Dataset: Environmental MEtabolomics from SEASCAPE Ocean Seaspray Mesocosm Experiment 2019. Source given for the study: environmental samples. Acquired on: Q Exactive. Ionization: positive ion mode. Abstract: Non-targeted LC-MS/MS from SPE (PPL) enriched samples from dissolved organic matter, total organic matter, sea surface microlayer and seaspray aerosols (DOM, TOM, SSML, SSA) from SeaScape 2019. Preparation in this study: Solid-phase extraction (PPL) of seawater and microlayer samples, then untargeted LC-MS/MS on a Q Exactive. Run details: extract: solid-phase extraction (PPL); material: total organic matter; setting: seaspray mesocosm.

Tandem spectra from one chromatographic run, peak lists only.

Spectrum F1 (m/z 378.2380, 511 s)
- Strong [over 25%]: 378.2372
- Medium [5 to 25%]: 319.1281 360.2252 361.2529
- Weak [up to 5%]: 83.0493 157.1017 213.0922 215.1070 259.1349 273.1146 301.1137 305.1503 315.1640 316.2399 333.1866 334.2534 346.2164 361.1744

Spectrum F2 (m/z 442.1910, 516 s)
- Strong [over 25%]: 388.2033 424.1800
- Medium [5 to 25%]: 424.1094 424.1333 442.1899

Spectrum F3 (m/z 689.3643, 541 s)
- Strong [over 25%]: 176.1070 601.3702
- Medium [5 to 25%]: 177.1156 206.1177 234.1129 601.2722

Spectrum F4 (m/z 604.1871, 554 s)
- Strong [over 25%]: 155.0701 476.2751
- Medium [5 to 25%]: 304.2027 322.2148 418.2318 458.2728

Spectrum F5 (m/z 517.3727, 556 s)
- Strong [over 25%]: 517.3877
- Medium [5 to 25%]: 517.3102
- Weak [up to 5%]: 517.2303

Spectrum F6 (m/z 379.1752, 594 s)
- Strong [over 25%]: 193.0500 255.1379 273.1104 379.1704
- Medium [5 to 25%]: 149.0232 187.1115 199.1118 215.1073 241.1219 245.1180 259.0978 259.1336 269.1559 283.1337 301.1116 301.1455 315.1621 333.1737

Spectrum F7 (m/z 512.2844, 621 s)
- Strong [over 25%]: 104.1068 132.1018
- Medium [5 to 25%]: 178.1072

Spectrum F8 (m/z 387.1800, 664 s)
- Strong [over 25%]: 387.1839
- Medium [5 to 25%]: 95.0852 211.1110 239.1422 267.1375 281.1547 285.1492 295.1708 309.1141 313.1455 323.1674 323.2063 327.1270 327.1616 341.1389 341.1765 355.1599 369.1759

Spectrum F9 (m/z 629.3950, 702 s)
- Strong [over 25%]: 174.1278 192.1386 298.2165 380.2587
- Medium [5 to 25%]: 138.1285 162.1283 175.1331 176.1432 188.1440 190.1238 193.1426 200.1445 250.1452 254.1915 256.2075 279.0764 299.2229 381.2704

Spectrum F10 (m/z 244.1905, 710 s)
- Strong [over 25%]: 229.1012

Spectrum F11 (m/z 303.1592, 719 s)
- Strong [over 25%]: 187.0755 225.1277 243.1013 243.1375 247.0962 267.1369 285.1490 303.1613
- Medium [5 to 25%]: 159.0802 187.1124 197.1327 201.0910 201.1280 205.0863 215.1059 215.1431 229.1193 257.1532

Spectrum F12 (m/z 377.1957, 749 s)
- Strong [over 25%]: 165.0549 215.1078 229.1227 245.1144 267.1399 285.1516 287.1271 299.1326 299.1668 303.1620 317.1426 345.1750 359.1892 377.1993
- Medium [5 to 25%]: 147.0812 239.1083 257.1183 271.1348

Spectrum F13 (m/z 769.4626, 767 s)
- Strong [over 25%]: 691.4621 709.4745
- Medium [5 to 25%]: 104.1068 185.0216 185.1660 201.0640 248.2017 290.2129 358.8955 441.2388 673.4496 674.4568 692.4637 709.3504 710.4783 751.4878
- Weak [up to 5%]: 436.9586 547.0070

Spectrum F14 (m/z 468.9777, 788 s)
- Strong [over 25%]: 174.0676 468.9780
- Medium [5 to 25%]: 169.0132 175.0754 186.0159 326.9514
- Weak [up to 5%]: 300.9715 324.0627

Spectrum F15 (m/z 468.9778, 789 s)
- Strong [over 25%]: 174.0676 468.9780
- Medium [5 to 25%]: 169.0132 175.0754 186.0159 326.9511
- Weak [up to 5%]: 300.9718 324.0636 342.0726

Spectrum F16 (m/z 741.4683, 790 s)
- Strong [over 25%]: 663.4680 681.4813 682.4844
- Medium [5 to 25%]: 104.1069 248.2024 645.4583 664.4667 681.3641 723.4933

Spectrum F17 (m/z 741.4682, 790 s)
- Strong [over 25%]: 663.4675 681.4810 682.4847
- Medium [5 to 25%]: 104.1075 248.2028 645.4562 664.4733 681.3640 682.3651 723.4948
- Weak [up to 5%]: 62.9939 103.8876 252.0284 308.2235 335.6866 606.2834 681.2960 713.4029

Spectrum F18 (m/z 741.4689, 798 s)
- Strong [over 25%]: 663.4647 681.4778
- Medium [5 to 25%]: 74.8918 104.1069 556.4371 645.4551 664.4627 681.3569 682.4798 723.4902
- Weak [up to 5%]: 67.0096 69.0385 79.0060 117.0698 141.8996 341.9586

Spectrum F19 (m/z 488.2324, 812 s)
- Strong [over 25%]: 366.2192 384.2300 488.2355
- Medium [5 to 25%]: 156.1018 292.1823 384.1890 470.2233
- Weak [up to 5%]: 110.0971 310.1951 396.1927

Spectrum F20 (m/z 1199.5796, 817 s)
- Strong [over 25%]: 611.4126 743.4705
- Medium [5 to 25%]: 161.0705 205.0970 249.0882 353.1387 397.1643 575.3887 593.3982 611.3149 743.3354
- Weak [up to 5%]: 395.1852 549.4005 567.4187

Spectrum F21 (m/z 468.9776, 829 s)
- Strong [over 25%]: 174.0677 468.9782
- Medium [5 to 25%]: 169.0133 175.0755 186.0161
- Weak [up to 5%]: 300.9716 324.0637 326.9510 342.0732

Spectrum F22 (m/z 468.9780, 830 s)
- Strong [over 25%]: 174.0679 468.9785
- Medium [5 to 25%]: 169.0135 175.0756 186.0163 300.9728 326.9519
- Weak [up to 5%]: 209.0445 324.0623 327.0493

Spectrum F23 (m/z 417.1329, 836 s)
- Strong [over 25%]: 342.0527 343.0599 344.0678 357.0750 374.1144 399.1221
- Medium [5 to 25%]: 315.0645 328.1084 329.0807 353.1165 360.0627 371.1278 373.0706 382.1204 384.0988 385.1039 400.1292 402.1091

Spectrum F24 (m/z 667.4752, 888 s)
- Strong [over 25%]: 209.0784 463.3758 464.3790 553.4242 649.4910 650.4945
- Medium [5 to 25%]: 165.0530 489.4026 509.3832 554.4105 631.4772 649.3823 651.4985
- Weak [up to 5%]: 210.0819 632.4828

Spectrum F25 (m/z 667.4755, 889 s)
- Strong [over 25%]: 209.0783 463.3756 649.4944
- Medium [5 to 25%]: 165.0526 210.0823 464.3904 489.4059 509.3934 553.4269 554.4291 631.4800 649.3854 650.4968
- Weak [up to 5%]: 104.1075 632.4825

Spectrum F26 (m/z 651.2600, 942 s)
- Strong [over 25%]: 336.1208 337.1241 338.1265

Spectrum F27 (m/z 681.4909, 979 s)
- Strong [over 25%]: 104.1075 223.0939 463.3746 464.3919 509.3966 553.4260 554.4293

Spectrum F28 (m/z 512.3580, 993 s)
- Strong [over 25%]: 104.1069 132.1019

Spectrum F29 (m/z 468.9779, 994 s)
- Strong [over 25%]: 169.0132 174.0675 468.9778
- Medium [5 to 25%]: 149.0233 175.0754 186.0159 326.9504
- Weak [up to 5%]: 69.0706 167.0332 184.0738 235.0961 300.9724 324.0653 327.0474 341.0639

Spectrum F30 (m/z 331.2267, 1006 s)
- Strong [over 25%]: 91.0543 105.0698 119.0854 129.0547 131.0854 133.1011 145.1011 147.1172 159.1172 173.1326 183.1172 187.1482 197.1320 213.1641 215.1796 239.1795 257.1902 271.1693

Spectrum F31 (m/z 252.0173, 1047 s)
- Strong [over 25%]: 210.1287 229.0019 247.0133

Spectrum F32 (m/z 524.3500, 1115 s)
- Strong [over 25%]: 72.0814 486.3789 487.3822 524.3535
- Medium [5 to 25%]: 160.0969 232.1542 332.2432 333.2369 488.3852
- Weak [up to 5%]: 104.1068 145.0496

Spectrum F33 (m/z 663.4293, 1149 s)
- Strong [over 25%]: 104.1070 184.0727 463.2608 464.2579
- Medium [5 to 25%]: 112.0577 124.9996 128.1059 198.1780 201.1309 229.9409 363.9321 438.3989 540.0850

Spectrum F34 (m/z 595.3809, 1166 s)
- Strong [over 25%]: 155.0672 171.0621 184.0728 199.0933 243.1196 331.1727 469.2484 505.4106 509.2740 510.2804

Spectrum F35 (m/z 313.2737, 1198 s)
- Strong [over 25%]: 57.0697 71.0854 81.0697 83.0854 85.1011 95.0854 97.1011 109.1011 313.2780
- Medium [5 to 25%]: 57.0333 67.0541 69.0697 89.0596 103.0755 111.1169 123.1168 137.1327 257.2476

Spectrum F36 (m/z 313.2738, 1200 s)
- Strong [over 25%]: 57.0697 71.0854 81.0698 83.0854 85.1011 95.0854 109.1011 313.2761
- Medium [5 to 25%]: 57.0334 67.0541 69.0697 89.0596 97.1010 103.0753 111.1170 123.1167 137.1326 257.2479

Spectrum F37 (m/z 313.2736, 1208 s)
- Strong [over 25%]: 57.0698 69.0698 71.0854 81.0698 83.0854 85.1011 95.0854 97.1010 109.1012 123.1169 257.2478
- Medium [5 to 25%]: 57.0333 67.0541 89.0594 103.0754 111.1170 137.1328 175.1151

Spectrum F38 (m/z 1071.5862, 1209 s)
- Strong [over 25%]: 305.1357 405.2325 407.2048 445.2188
- Medium [5 to 25%]: 267.1223 306.1424 319.1528 349.2040 351.1834 361.1676 387.1829 387.2229 405.1909 689.2692 689.3928 789.4879 790.4913 1054.6719

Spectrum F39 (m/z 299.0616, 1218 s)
- Strong [over 25%]: 95.0851 109.1013 122.0709 171.1169 187.1112 279.0803 281.1560 281.1912

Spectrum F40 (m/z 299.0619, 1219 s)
- Strong [over 25%]: 69.0698 81.0696 83.0855 95.0857 97.1012 109.1015 122.0713 123.1169 164.1373 239.1443 249.2590 253.1949 270.1021 281.1910 284.1555

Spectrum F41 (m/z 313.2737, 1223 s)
- Strong [over 25%]: 57.0697 69.0696 71.0853 81.0697 83.0853 85.1010 95.0853 97.1008 109.1010 123.1166 257.2471
- Medium [5 to 25%]: 57.0333 67.0540 89.0594 103.0752 111.1167 137.1321 239.2373

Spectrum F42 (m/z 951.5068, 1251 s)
- Strong [over 25%]: 347.0941 405.1365 515.2622
- Medium [5 to 25%]: 243.0846 365.1095 677.3459
- Weak [up to 5%]: 69.8990 91.0386 95.1049 119.0857 261.9668 278.2642 321.3453 356.9102 680.0850 782.3409 794.8253 856.8114

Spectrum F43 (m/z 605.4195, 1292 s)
- Strong [over 25%]: 81.0697 93.0696 95.0853 109.1012 119.0855 121.1011 129.0546 131.0856 133.1012 145.1012 147.1163 157.1016 159.1166 171.1164 173.1323 185.1323 213.1638 239.1795

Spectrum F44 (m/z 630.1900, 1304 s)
- Strong [over 25%]: 236.1494 237.1528 419.3204 446.3478 447.3510
- Medium [5 to 25%]: 144.1021 400.3060 401.3094 418.3167 428.3377 429.3412 447.3001
- Weak [up to 5%]: 162.1121 448.3554

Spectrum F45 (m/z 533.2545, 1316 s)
- Strong [over 25%]: 505.2596 533.2546
- Medium [5 to 25%]: 461.2733 476.2197 477.2275 489.2682 504.2527 505.1999
- Weak [up to 5%]: 264.2681

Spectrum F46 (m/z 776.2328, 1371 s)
- Strong [over 25%]: 91.0572 167.0552 223.0635 225.0425 268.9777 285.0103 299.0620 303.0221 355.0693 359.0289
- Medium [5 to 25%]: 82.0527 149.0459 227.0237 281.0533 286.9908 343.0021 373.0871 716.0354

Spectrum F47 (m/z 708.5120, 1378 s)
- Strong [over 25%]: 184.0733 227.2005 236.1493 439.2032 446.3483 495.2657
- Medium [5 to 25%]: 144.1019 328.0820 428.3379 454.3525 472.3627 474.3777 480.3701 498.3782 551.3432
- Weak [up to 5%]: 162.1120 327.0785 383.1438

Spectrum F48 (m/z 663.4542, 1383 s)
- Strong [over 25%]: 383.1410 439.2032 495.2660
- Medium [5 to 25%]: 327.0774 495.1759 551.3293

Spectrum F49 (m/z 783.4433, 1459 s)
- Strong [over 25%]: 270.9850 329.0273 555.2383
- Medium [5 to 25%]: 273.1796 288.9972 555.1519

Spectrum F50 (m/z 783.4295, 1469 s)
- Strong [over 25%]: 270.9859 329.0280 555.2394
- Medium [5 to 25%]: 273.1801 288.9974 555.1553

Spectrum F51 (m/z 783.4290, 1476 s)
- Strong [over 25%]: 270.9857 329.0273 555.2374
- Medium [5 to 25%]: 273.1802 288.9968 555.1512
- Weak [up to 5%]: 453.2911

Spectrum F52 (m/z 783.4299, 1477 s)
- Strong [over 25%]: 270.9857 329.0280 555.2208
- Medium [5 to 25%]: 273.1807 555.1132
- Weak [up to 5%]: 288.9967 453.2853

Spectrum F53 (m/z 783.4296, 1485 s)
- Strong [over 25%]: 270.9858 273.1800 329.0276 555.2400 556.2446 557.2433
- Medium [5 to 25%]: 198.9657 271.9888 272.9817 274.1837 288.9967 330.0312 331.0248 555.1536 556.1581 557.1566
- Weak [up to 5%]: 453.2918

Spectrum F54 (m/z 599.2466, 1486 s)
- Strong [over 25%]: 270.9858 599.2470
- Medium [5 to 25%]: 198.9631 288.9962 345.0227
- Weak [up to 5%]: 228.9752 299.1952

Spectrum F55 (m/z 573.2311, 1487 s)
- Strong [over 25%]: 270.9861
- Medium [5 to 25%]: 198.9647 271.9886 288.9969 345.0227
- Weak [up to 5%]: 228.9752

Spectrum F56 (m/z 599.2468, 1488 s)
- Strong [over 25%]: 270.9856 288.9966 345.0222
- Medium [5 to 25%]: 198.9635 439.2086
- Weak [up to 5%]: 228.9751

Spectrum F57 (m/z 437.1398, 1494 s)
- Strong [over 25%]: 218.0605 219.0679 231.0687 232.0758 233.0835 246.0913 432.1351
- Medium [5 to 25%]: 191.0364 193.0160 205.0524 207.0314 217.0526 273.1155 274.1232 311.0245 334.1676 409.1185 414.1236

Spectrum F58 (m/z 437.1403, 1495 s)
- Strong [over 25%]: 218.0605 219.0678 231.0684 232.0757 233.0836 246.0911 432.1346
- Medium [5 to 25%]: 191.0364 193.0158 205.0522 207.0316 273.1152 274.1232 299.0244 311.0250 334.1683 409.1182 414.1245

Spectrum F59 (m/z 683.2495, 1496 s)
- Strong [over 25%]: 367.1941 503.2007
- Medium [5 to 25%]: 172.9530 190.9622 228.9789 246.9897 316.9954 469.5448 521.2136
- Weak [up to 5%]: 385.2090

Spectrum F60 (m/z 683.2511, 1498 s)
- Strong [over 25%]: 367.1942 503.1866
- Medium [5 to 25%]: 172.9511 190.9621 228.9781 316.9919 447.1681 521.1956
- Weak [up to 5%]: 126.0302

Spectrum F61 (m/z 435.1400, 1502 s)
- Strong [over 25%]: 369.0811 407.1181
- Medium [5 to 25%]: 267.0842 269.0994 351.0731 365.0762 367.0666 379.0924 387.0923 389.1071 412.1233 430.1337
- Weak [up to 5%]: 392.1043

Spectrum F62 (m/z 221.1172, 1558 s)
- Strong [over 25%]: 165.0542 179.1063 221.1154
- Medium [5 to 25%]: 111.0804 121.0647 137.0596 147.0803 149.0227 151.0749 161.0958 163.0392 175.1115 175.1478 193.1008 193.1221 203.0699 203.1056 206.1093
